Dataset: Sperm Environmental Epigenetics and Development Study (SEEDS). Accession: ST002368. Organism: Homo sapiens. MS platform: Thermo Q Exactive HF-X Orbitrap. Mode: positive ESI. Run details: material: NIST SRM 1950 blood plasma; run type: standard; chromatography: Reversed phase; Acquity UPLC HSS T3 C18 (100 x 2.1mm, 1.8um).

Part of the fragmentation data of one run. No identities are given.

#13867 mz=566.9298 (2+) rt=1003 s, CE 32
81.0698 ... 22.89
85.1015 ... 24.87
95.0858 ... 41.63
97.1010 ... 24.17
109.1014 ... 28.54
241.0220 ... 21.63
254.1445 ... 29.17
267.2676 ... 34.96
341.3041 ... 100.00
342.1986 ... 29.66
342.3073 ... 19.23
387.2719 ... 43.82
415.2370 ... 29.69
416.2375 ... 29.15
433.2464 ... 46.97
434.2486 ... 36.65
507.2817 ... 35.25
508.2855 ... 21.11

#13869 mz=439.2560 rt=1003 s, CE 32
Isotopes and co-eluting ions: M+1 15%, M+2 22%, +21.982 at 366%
80.9480 ... 100.00
381.3001 ... 3.75
389.3390 ... 1.34

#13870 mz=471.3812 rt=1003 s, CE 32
97.0257 ... 100.00
192.1113 ... 53.60
302.2164 ... 61.39

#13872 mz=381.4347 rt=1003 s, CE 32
58.3305 ... 85.33
67.4105 ... 79.27
71.2441 ... 81.85
179.7669 ... 100.00
302.7920 ... 98.49

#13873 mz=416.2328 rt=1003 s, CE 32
149.9724 ... 36.94
167.9826 ... 8.41
168.0345 ... 9.65
171.9932 ... 10.72
175.9893 ... 8.42
186.0096 ... 12.49
190.0047 ... 21.94
200.0244 ... 11.15
204.0193 ... 8.98
338.1638 ... 14.54
340.1862 ... 19.37
342.1970 ... 68.26
360.2062 ... 100.00
368.2130 ... 22.12
374.2239 ... 15.78
378.2180 ... 38.50
386.2262 ... 16.50
416.2361 ... 30.91

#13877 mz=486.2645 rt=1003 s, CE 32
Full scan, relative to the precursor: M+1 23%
51.9409 ... 29.01
135.9281 ... 15.28
156.9591 ... 23.83
168.9321 ... 15.36
186.9474 ... 30.82
187.9481 ... 71.24
187.9806 ... 32.51
205.9887 ... 97.12
213.9028 ... 21.91
269.9671 ... 21.44
313.9572 ... 57.16
408.2367 ... 31.14
426.2477 ... 57.63
444.2526 ... 100.00
462.2695 ... 31.27
467.3810 ... 15.46

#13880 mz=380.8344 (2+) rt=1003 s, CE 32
56.1797 ... 83.28
135.7179 ... 100.00

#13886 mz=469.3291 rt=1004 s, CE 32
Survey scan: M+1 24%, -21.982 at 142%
80.9483 ... 1.84
81.0699 ... 1.83
169.9120 ... 1.08
203.8844 ... 1.37
391.3625 ... 1.88
415.3549 ... 2.02
433.3678 ... 1.52
469.3327 ... 100.00

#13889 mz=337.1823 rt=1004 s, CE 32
72.9371 ... 4.61
185.0123 ... 3.53
189.0049 ... 6.51
201.8651 ... 3.04
202.8738 ... 10.40
218.8673 ... 17.91
219.8754 ... 3.23
220.8837 ... 11.41
243.0686 ... 3.97
290.9642 ... 10.78
308.9034 ... 3.74
308.9776 ... 9.61
322.9208 ... 3.28
323.2437 ... 7.37
331.1356 ... 4.35
333.1505 ... 9.75
335.1657 ... 45.87
337.1823 ... 100.00

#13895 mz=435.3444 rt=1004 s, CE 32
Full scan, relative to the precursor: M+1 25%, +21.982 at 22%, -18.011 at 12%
80.9483 ... 3.35
81.0696 ... 1.61
95.0856 ... 2.71
155.0305 ... 2.48
277.3160 ... 1.36
377.2477 ... 2.29
399.3341 ... 1.48
417.3565 ... 2.20
421.2925 ... 3.08
423.2618 ... 2.29
435.3464 ... 100.00

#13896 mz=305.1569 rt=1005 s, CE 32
51.9403 ... 4.84
67.9349 ... 6.91
84.9372 ... 2.59
184.8648 ... 1.98
201.8660 ... 8.72
202.8735 ... 20.46
203.8796 ... 6.99
216.8903 ... 3.56
218.8683 ... 25.39
219.8749 ... 7.87
220.8838 ... 35.35
221.8825 ... 3.39
230.8688 ... 2.78
232.8834 ... 2.21
234.8999 ... 5.36
242.9045 ... 4.67
290.9620 ... 8.68
305.1584 ... 100.00

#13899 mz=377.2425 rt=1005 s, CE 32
67.0544 ... 48.31
80.9486 ... 57.39
81.0700 ... 59.40
83.0852 ... 38.05
95.0859 ... 100.00
109.1016 ... 72.12
123.1176 ... 47.35
189.0046 ... 46.00
202.8743 ... 65.14
278.9436 ... 74.91
296.9543 ... 78.55
316.9567 ... 78.30
331.1747 ... 75.95
345.1726 ... 42.83
346.9193 ... 40.28
349.1871 ... 46.22
349.4103 ... 96.66
349.9103 ... 50.52

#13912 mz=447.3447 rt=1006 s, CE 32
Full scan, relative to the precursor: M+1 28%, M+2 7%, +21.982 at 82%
80.9478 ... 78.22
81.0585 ... 42.22
81.0700 ... 59.11
91.0551 ... 58.14
149.0246 ... 59.07
149.0497 ... 45.04
194.8020 ... 39.03
286.8102 ... 45.21
361.0359 ... 100.00
401.3404 ... 57.37
411.3452 ... 65.34
415.3663 ... 69.11
429.3538 ... 53.56

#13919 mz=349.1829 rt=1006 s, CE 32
139.0159 ... 3.80
216.8718 ... 2.52
272.9826 ... 8.90
281.1253 ... 1.55
283.1075 ... 2.23
302.9509 ... 2.21
316.1418 ... 2.79
320.9517 ... 1.80
349.1836 ... 100.00

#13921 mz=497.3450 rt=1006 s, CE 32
80.9477 ... 16.95
104.1068 ... 30.65
105.1108 ... 9.45
184.0732 ... 45.83
246.1591 ... 54.61
274.1895 ... 100.00

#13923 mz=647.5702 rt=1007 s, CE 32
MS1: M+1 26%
80.9478 ... 100.00
114.1168 ... 44.62
154.8427 ... 40.93
254.1460 ... 47.11
257.0950 ... 45.64
299.1375 ... 60.02
335.1653 ... 54.16
351.1573 ... 74.69
369.1736 ... 68.09
440.9526 ... 46.90
445.2852 ... 58.07
464.2069 ... 63.37
583.2451 ... 69.52
629.3918 ... 51.30
630.9540 ... 52.49

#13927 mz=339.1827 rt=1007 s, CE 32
67.9348 ... 13.81
131.0004 ... 15.47
174.9912 ... 18.27
185.0111 ... 26.37
189.0048 ... 37.23
201.8641 ... 16.08
202.8739 ... 97.27
203.0220 ... 17.81
203.8798 ... 16.39
218.8676 ... 58.59
219.8763 ... 13.02
220.8843 ... 99.41
234.8972 ... 13.20
304.9408 ... 69.97
310.9306 ... 100.00
322.9522 ... 94.43
324.9486 ... 14.17
328.9436 ... 44.31

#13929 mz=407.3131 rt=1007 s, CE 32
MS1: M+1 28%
80.9487 ... 0.85
118.8496 ... 0.88
126.8377 ... 0.84
164.9306 ... 0.93
178.9072 ... 0.80
210.1963 ... 0.95
375.1821 ... 1.00
389.3310 ... 1.75
405.0829 ... 1.06
407.3137 ... 100.00

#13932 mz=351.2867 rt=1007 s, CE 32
67.9352 ... 11.41
80.9481 ... 13.45
84.9382 ... 9.45
201.8677 ... 12.32
202.8739 ... 62.40
203.8791 ... 13.32
218.8681 ... 63.77
219.8710 ... 17.33
220.8841 ... 62.40
272.9843 ... 9.13
274.9810 ... 16.26
304.9414 ... 63.53
305.9497 ... 12.30
322.9555 ... 84.67
323.9595 ... 14.01
336.9665 ... 10.80
340.9664 ... 11.60
351.2888 ... 100.00

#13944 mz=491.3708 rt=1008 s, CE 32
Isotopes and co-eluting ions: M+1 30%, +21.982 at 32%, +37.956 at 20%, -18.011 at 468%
80.9480 ... 41.89
87.0520 ... 19.63
211.1307 ... 100.00
239.1631 ... 61.04

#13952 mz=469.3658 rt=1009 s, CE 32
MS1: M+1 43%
57.0702 ... 0.71
80.9480 ... 1.59
186.0667 ... 1.54
187.0717 ... 1.20
203.8802 ... 0.78
244.2445 ... 0.77
302.7856 ... 0.89
305.2847 ... 1.00
306.2832 ... 0.80
329.1787 ... 0.84
353.2485 ... 0.67
445.4679 ... 0.67
469.3622 ... 100.00

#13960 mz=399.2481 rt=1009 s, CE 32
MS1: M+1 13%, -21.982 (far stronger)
80.9476 ... 2.11
88.0756 ... 1.98
116.0698 ... 3.72
116.9915 ... 1.53
232.0571 ... 3.82
247.0818 ... 2.99
282.2780 ... 4.27
284.2930 ... 1.86
327.2269 ... 38.18
349.8698 ... 1.26
363.1952 ... 3.63
399.2448 ... 100.00

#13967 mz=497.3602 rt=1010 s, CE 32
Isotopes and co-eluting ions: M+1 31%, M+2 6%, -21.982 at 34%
104.1070 ... 1.03
181.0117 ... 0.96
184.0733 ... 1.97
185.0792 ... 0.75
199.0217 ... 4.63
246.1584 ... 3.28
273.1815 ... 0.87
274.1901 ... 4.93
299.3091 ... 0.55
454.8997 ... 0.87
497.3563 ... 100.00

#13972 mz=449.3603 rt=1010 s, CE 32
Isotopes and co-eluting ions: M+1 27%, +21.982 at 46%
403.3524 ... 0.69
413.3428 ... 1.92
431.3499 ... 1.05
449.3605 ... 100.00

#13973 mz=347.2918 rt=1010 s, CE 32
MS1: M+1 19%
80.9480 ... 6.85
241.1001 ... 10.68
242.1084 ... 5.00
254.1087 ... 4.61
255.1117 ... 18.24
256.1221 ... 6.05
271.1470 ... 13.10
280.9416 ... 3.86
283.1108 ... 8.42
284.1170 ... 4.51
285.0867 ... 6.77
297.1215 ... 5.92
298.9561 ... 7.35
299.1033 ... 8.99
300.1135 ... 5.87
315.1324 ... 57.86
316.1384 ... 5.34
347.2963 ... 100.00

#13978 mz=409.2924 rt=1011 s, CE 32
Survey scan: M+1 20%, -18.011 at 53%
57.0700 ... 36.92
58.0604 ... 42.53
80.9478 ... 100.00
81.0699 ... 57.31
109.1013 ... 45.03
391.3614 ... 87.59

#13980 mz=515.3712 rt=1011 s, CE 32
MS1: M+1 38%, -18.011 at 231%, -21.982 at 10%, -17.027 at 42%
80.9474 ... 4.22
185.0107 ... 4.69
199.0250 ... 3.73
203.0215 ... 5.15
213.0449 ... 2.35
247.1671 ... 100.00
258.9292 ... 7.98
265.1776 ... 72.56
265.2298 ... 1.38
273.1820 ... 53.96
276.9428 ... 3.06
291.1934 ... 23.03
483.3002 ... 5.63
500.1844 ... 4.34
501.3153 ... 3.37
515.3665 ... 40.04

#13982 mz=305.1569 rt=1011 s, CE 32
51.9403 ... 3.85
67.9350 ... 6.69
84.9376 ... 2.02
201.8657 ... 9.31
202.8731 ... 20.48
203.8800 ... 6.34
216.8886 ... 3.15
217.8621 ... 2.68
218.8681 ... 25.34
219.8751 ... 9.15
220.8840 ... 32.35
221.8861 ... 2.36
232.8828 ... 1.95
234.8989 ... 5.14
242.9067 ... 3.85
272.9524 ... 1.97
290.9614 ... 8.75
305.1584 ... 100.00

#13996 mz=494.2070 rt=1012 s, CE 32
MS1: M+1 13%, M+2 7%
105.0337 ... 20.46
149.0235 ... 5.22
155.9615 ... 6.19
181.9774 ... 4.52
195.9568 ... 7.19
207.9566 ... 7.18
225.9680 ... 5.06
239.9459 ... 10.06
251.9462 ... 12.13
257.9557 ... 7.37
268.9594 ... 9.12
269.9571 ... 100.00
283.9730 ... 4.51
287.9681 ... 11.85
301.1540 ... 6.98
344.1764 ... 4.73
382.0826 ... 6.80
462.2009 ... 9.80

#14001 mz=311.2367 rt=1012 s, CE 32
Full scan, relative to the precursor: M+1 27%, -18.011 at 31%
81.0697 ... 17.83
95.0852 ... 14.20
109.1009 ... 15.07
131.0858 ... 16.62
157.1012 ... 15.57
159.0804 ... 24.16
171.1173 ... 20.09
183.1172 ... 13.68
185.1321 ... 13.95
195.1171 ... 14.38
211.1500 ... 17.47
223.1479 ... 15.90
225.0441 ... 18.57
227.1792 ... 15.87
237.1639 ... 13.90
251.1781 ... 14.72
267.2102 ... 18.57
293.2261 ... 100.00
